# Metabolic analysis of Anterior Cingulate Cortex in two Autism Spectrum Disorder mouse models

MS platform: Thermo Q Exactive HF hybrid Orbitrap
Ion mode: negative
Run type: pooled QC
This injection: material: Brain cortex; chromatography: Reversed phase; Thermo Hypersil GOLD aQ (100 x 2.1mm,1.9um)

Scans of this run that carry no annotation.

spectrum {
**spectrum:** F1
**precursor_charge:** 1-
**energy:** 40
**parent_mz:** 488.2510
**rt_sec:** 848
130.0175, 44
131.0142, 42
208.2354, 14
302.2973, 26
311.1687, 20
356.2348, 15
357.2255, 19
444.2456, 25
470.2432, 19
488.2513, 100
}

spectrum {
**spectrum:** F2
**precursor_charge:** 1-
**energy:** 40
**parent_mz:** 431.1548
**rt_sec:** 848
59.0139, 26
116.9291, 100
121.9520, 13
142.9253, 74
160.9363, 76
302.2981, 61
343.1394, 21
387.1493, 17
415.0645, 15
431.1551, 38
}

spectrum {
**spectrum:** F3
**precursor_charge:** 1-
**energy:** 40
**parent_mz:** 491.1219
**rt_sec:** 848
98.0925, 24
129.8929, 26
142.9261, 23
277.9199, 23
302.2868, 100
385.4574, 23
392.3609, 23
491.1209, 81
}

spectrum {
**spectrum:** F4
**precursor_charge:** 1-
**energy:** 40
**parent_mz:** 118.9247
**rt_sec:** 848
88.9719, 1
99.9260, 1
101.9246, 3
101.9308, 1
118.9246, 100
}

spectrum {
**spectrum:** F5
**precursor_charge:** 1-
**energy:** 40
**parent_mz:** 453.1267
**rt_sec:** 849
59.0141, 8
115.9211, 61
116.9289, 100
180.8909, 66
302.2780, 4
373.1698, 6
453.1260, 6
}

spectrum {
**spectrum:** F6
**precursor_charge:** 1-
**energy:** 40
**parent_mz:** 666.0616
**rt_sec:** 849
99.9258, 9
184.0408, 9
193.0668, 6
302.3019, 9
340.1932, 6
666.0616, 100
}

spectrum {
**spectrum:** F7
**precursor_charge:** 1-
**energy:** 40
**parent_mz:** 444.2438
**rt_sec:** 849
64.2020, 6
114.1711, 7
182.6793, 5
208.4805, 7
302.2873, 17
411.8076, 6
444.2445, 100
}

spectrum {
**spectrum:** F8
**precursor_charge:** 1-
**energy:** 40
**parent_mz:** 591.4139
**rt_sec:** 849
53.9927, 62
55.9457, 60
90.9764, 61
93.9261, 65
269.2134, 100
276.1917, 70
302.2812, 71
}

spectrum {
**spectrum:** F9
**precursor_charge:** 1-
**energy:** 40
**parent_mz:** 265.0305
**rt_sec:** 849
68.0644, 7
96.9605, 19
131.0140, 25
132.0134, 8
133.0097, 100
142.9255, 8
221.0240, 25
247.0199, 12
265.0312, 28
}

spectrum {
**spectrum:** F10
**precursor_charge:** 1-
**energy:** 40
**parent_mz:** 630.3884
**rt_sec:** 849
58.9002, 22
165.8588, 24
172.9449, 24
258.7645, 24
296.7842, 28
630.3887, 100
}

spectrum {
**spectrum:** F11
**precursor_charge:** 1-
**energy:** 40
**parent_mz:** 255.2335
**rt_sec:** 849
225.1139, 1
255.2338, 100
}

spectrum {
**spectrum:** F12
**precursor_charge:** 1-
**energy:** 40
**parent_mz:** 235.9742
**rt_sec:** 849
59.0141, 100
191.9846, 8
235.9738, 4
}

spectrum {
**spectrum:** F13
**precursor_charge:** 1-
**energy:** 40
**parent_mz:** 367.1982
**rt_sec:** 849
52.2212, 86
64.8474, 89
78.6486, 82
93.7905, 88
101.1402, 98
102.7262, 100
}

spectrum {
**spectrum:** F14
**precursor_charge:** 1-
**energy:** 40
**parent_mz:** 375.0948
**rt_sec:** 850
78.9591, 15
83.8663, 7
112.9674, 7
115.9210, 100
116.9292, 48
131.0142, 46
164.8961, 28
210.1384, 6
226.9966, 10
302.2693, 11
302.3119, 18
327.1429, 9
345.1538, 16
359.0087, 7
375.0962, 15
}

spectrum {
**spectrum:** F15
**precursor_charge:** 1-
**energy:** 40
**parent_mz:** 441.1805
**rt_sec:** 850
77.9751, 38
96.9603, 90
129.9098, 41
154.9480, 45
196.9936, 63
302.2965, 100
330.3018, 54
381.1605, 76
423.1097, 47
}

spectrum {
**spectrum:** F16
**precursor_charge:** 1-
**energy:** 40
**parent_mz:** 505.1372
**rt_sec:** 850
53.0080, 22
74.8882, 20
89.0763, 19
249.9128, 22
302.2855, 100
505.1335, 68
}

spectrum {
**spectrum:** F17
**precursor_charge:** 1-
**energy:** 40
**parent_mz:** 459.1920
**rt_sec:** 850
68.9955, 13
154.9477, 100
172.9594, 15
214.9128, 16
270.9238, 15
292.2415, 15
399.1690, 39
}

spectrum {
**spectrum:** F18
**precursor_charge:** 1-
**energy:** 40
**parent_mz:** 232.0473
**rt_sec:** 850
59.0140, 8
85.1043, 5
89.1227, 5
142.9254, 17
143.0865, 6
143.9250, 26
144.9236, 9
187.2342, 6
232.0475, 100
}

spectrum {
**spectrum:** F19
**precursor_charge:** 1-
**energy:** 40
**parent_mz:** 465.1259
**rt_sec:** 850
99.9262, 12
101.1282, 10
115.9213, 16
116.9290, 76
130.9446, 15
153.8586, 14
237.8693, 17
251.9239, 18
271.8633, 12
302.3088, 14
358.4355, 12
421.1197, 61
465.1273, 100
}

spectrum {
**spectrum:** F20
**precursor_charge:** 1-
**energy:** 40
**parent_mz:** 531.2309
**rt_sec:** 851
56.9125, 45
208.8207, 54
302.2977, 100
}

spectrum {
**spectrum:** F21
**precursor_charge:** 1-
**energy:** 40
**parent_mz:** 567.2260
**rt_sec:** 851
157.0422, 41
302.2842, 100
347.9359, 47
395.9464, 37
526.8679, 51
549.2041, 58
}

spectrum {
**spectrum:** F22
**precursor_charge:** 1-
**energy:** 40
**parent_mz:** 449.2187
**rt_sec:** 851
78.9600, 20
89.8880, 19
109.8888, 22
126.1522, 20
322.3076, 22
434.1158, 23
449.2228, 100
}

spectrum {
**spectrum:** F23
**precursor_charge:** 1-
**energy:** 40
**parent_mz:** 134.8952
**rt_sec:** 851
93.0353, 1
99.9262, 5
112.0915, 1
117.9182, 1
120.9776, 1
134.8951, 100
}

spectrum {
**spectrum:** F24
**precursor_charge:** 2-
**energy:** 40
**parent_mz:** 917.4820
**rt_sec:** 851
126.0564, 4
127.0620, 1
138.0561, 3
142.0515, 3
150.0561, 2
154.0511, 4
168.0677, 2
229.4874, 2
290.0893, 20
291.0886, 2
302.2822, 3
308.2962, 2
895.4867, 3
895.9931, 2
917.4816, 100
1138.3090, 2
1544.8789, 11
1545.8622, 10
}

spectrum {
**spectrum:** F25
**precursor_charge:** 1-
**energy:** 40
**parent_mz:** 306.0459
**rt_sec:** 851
63.9624, 12
93.0852, 11
130.0176, 27
131.0143, 22
137.9976, 12
174.0244, 100
175.0066, 11
175.0210, 74
208.8705, 14
262.0388, 17
288.0346, 96
302.2917, 31
306.0464, 32
}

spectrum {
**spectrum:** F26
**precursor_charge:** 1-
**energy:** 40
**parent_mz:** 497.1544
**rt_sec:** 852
115.9212, 67
116.9289, 100
180.8910, 65
202.9646, 5
239.9081, 7
241.8853, 7
243.8638, 9
252.9837, 9
417.1963, 8
437.1344, 34
455.1456, 6
497.1507, 6
}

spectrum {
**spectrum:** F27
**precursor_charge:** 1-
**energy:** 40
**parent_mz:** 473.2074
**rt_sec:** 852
121.9696, 56
168.9640, 100
228.9305, 80
264.0883, 47
383.1599, 59
402.7212, 46
413.1886, 72
}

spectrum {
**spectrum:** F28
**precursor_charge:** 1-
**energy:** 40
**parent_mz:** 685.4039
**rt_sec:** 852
70.0134, 12
89.9248, 13
363.1498, 42
381.1610, 100
625.3766, 49
641.5724, 19
}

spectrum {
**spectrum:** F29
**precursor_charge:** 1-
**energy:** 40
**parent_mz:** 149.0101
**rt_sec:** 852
67.9717, 8
74.9909, 31
78.0938, 9
93.0014, 14
119.9718, 8
149.0100, 100
}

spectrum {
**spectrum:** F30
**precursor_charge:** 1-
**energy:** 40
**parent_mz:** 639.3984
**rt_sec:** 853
190.0694, 11
302.2766, 14
338.8873, 11
363.1496, 29
395.1765, 100
639.3950, 36
}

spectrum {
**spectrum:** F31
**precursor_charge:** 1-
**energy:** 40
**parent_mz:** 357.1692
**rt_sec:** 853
73.0671, 71
280.9748, 71
302.2932, 100
}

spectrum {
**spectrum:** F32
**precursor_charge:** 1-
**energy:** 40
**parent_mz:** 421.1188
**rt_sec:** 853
80.9654, 60
99.9259, 9
115.9207, 3
160.0559, 3
177.0176, 3
177.9034, 9
233.9117, 12
234.9191, 11
235.8912, 4
236.8634, 14
236.8979, 5
237.8699, 16
251.9236, 20
261.9436, 11
275.9571, 6
403.1105, 4
406.0926, 7
421.1180, 100
}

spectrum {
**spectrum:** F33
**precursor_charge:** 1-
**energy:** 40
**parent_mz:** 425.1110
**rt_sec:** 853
70.8963, 4
99.9261, 69
115.9213, 6
183.0126, 10
197.0302, 5
218.9754, 9
228.2065, 6
232.9913, 7
266.2541, 5
282.8958, 4
302.2864, 10
323.1750, 5
325.1859, 6
361.1480, 26
425.1104, 100
}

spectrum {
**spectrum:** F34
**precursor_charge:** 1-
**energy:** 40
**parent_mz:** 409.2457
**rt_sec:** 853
59.0140, 100
75.0771, 14
96.9606, 16
182.9980, 26
302.2990, 32
}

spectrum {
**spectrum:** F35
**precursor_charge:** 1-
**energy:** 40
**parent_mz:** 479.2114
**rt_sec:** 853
50.9043, 12
96.9603, 43
116.9289, 55
219.2483, 12
302.2821, 23
329.3440, 17
397.2263, 70
435.1344, 19
479.2121, 100
}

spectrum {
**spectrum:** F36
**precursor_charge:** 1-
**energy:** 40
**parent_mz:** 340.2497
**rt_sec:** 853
74.0252, 100
181.2225, 38
310.2400, 75
340.2470, 86
}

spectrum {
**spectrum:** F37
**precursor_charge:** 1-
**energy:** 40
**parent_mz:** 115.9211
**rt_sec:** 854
99.9261, 39
115.9210, 100
}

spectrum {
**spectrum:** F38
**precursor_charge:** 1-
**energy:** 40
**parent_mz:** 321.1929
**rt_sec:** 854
74.9911, 4
76.9703, 46
78.9593, 3
79.9576, 2
94.9809, 9
134.9944, 4
136.9735, 3
149.0100, 2
150.9893, 9
152.9688, 4
287.1514, 7
303.1823, 43
305.1615, 7
321.1921, 100
}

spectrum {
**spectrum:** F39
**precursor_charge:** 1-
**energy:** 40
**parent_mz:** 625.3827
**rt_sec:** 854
210.9565, 4
302.3003, 4
363.1501, 31
365.1275, 5
381.1599, 100
625.3802, 21
}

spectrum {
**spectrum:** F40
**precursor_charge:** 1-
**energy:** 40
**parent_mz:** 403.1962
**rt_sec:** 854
76.9702, 27
156.9449, 13
293.8713, 9
302.2664, 17
302.3049, 35
303.1812, 47
321.1915, 100
333.0208, 10
403.2008, 22
}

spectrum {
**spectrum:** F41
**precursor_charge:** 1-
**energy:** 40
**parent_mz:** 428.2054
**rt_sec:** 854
53.9931, 21
168.9638, 57
169.9635, 36
182.9789, 100
183.9797, 55
396.1754, 26
428.2010, 34
}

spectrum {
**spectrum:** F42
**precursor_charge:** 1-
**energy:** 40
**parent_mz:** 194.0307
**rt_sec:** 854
59.0140, 81
106.8440, 67
130.0176, 77
131.0143, 87
133.0080, 73
176.0202, 100
}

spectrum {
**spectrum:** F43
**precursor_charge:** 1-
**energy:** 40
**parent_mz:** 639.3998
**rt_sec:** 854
51.0081, 10
181.9783, 9
363.1495, 41
395.1756, 100
449.8620, 10
639.3939, 40
}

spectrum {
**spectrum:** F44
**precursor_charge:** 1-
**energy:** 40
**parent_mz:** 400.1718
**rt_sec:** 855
154.9479, 100
155.9475, 48
172.9584, 7
173.9581, 4
382.1629, 5
400.1721, 17
}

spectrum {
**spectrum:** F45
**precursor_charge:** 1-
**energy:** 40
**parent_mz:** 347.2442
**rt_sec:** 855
59.0138, 72
124.9591, 38
182.1472, 43
302.2816, 100
304.2318, 44
}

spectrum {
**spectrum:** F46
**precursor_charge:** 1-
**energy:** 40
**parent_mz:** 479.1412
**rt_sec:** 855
115.9209, 37
116.9293, 100
210.1634, 35
234.9866, 51
253.2185, 46
254.2238, 56
302.2981, 44
397.2281, 49
435.1328, 42
448.3678, 38
479.1384, 98
}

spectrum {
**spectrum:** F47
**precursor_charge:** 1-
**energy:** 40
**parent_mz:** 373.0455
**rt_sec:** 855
129.0223, 22
208.9765, 36
225.0089, 49
263.7486, 19
302.2856, 75
307.2142, 18
357.0139, 100
373.0463, 29
}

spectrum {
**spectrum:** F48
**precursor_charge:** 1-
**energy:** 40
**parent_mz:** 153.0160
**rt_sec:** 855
78.9592, 10
133.0097, 100
153.0164, 15
}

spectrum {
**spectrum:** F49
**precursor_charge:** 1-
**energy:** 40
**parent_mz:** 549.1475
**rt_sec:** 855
86.0441, 26
122.9363, 22
142.9253, 100
303.1824, 47
304.1824, 51
}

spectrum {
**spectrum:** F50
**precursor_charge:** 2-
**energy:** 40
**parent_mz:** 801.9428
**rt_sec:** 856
164.0465, 50
178.9749, 46
180.1326, 48
266.6253, 49
302.2891, 100
331.4474, 47
343.0374, 52
452.2860, 58
459.1518, 46
808.9875, 52
}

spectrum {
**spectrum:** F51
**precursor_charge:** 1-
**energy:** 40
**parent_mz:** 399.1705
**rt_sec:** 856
154.9478, 100
172.9581, 7
399.1713, 11
}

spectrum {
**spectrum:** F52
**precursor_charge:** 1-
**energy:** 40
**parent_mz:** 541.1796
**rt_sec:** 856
73.0681, 6
101.1308, 6
115.9210, 53
116.9289, 100
119.1054, 6
124.8977, 6
131.9391, 5
180.8911, 66
302.3018, 14
}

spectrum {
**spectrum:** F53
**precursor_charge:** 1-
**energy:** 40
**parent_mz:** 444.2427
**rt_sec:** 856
98.9567, 9
159.1387, 5
272.2977, 4
301.8053, 5
302.2718, 8
302.3061, 8
354.9595, 4
444.2466, 100
}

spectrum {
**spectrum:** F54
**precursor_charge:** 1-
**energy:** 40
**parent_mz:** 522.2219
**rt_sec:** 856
96.9263, 27
116.9286, 45
167.9731, 27
302.2760, 37
504.2097, 100
}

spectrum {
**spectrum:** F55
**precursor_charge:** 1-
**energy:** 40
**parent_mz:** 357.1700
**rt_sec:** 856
50.0383, 73
52.1495, 75
53.6040, 100
77.3410, 77
102.2280, 77
191.3307, 76
246.7758, 86
}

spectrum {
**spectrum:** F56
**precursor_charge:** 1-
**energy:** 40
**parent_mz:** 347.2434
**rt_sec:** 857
59.0139, 100
90.9450, 39
93.0173, 41
156.8480, 39
302.2926, 80
}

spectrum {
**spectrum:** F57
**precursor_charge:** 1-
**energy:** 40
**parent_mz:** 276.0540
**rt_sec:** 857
54.0758, 10
74.0274, 11
80.9613, 13
129.9016, 14
130.0176, 82
131.0139, 100
144.0333, 26
145.0297, 31
232.0474, 29
255.1345, 12
258.0438, 14
276.0555, 27
}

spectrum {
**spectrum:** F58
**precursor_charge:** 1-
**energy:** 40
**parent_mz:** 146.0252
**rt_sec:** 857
67.4142, 8
75.4441, 8
100.5028, 8
146.0250, 100
}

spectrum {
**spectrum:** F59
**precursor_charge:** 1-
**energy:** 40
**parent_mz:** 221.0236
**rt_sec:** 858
87.0070, 2
88.0060, 2
89.0027, 9
128.1129, 2
177.0166, 3
214.0264, 2
221.0238, 100
}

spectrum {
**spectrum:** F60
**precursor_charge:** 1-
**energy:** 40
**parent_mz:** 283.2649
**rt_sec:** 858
59.0141, 10
283.2647, 100
}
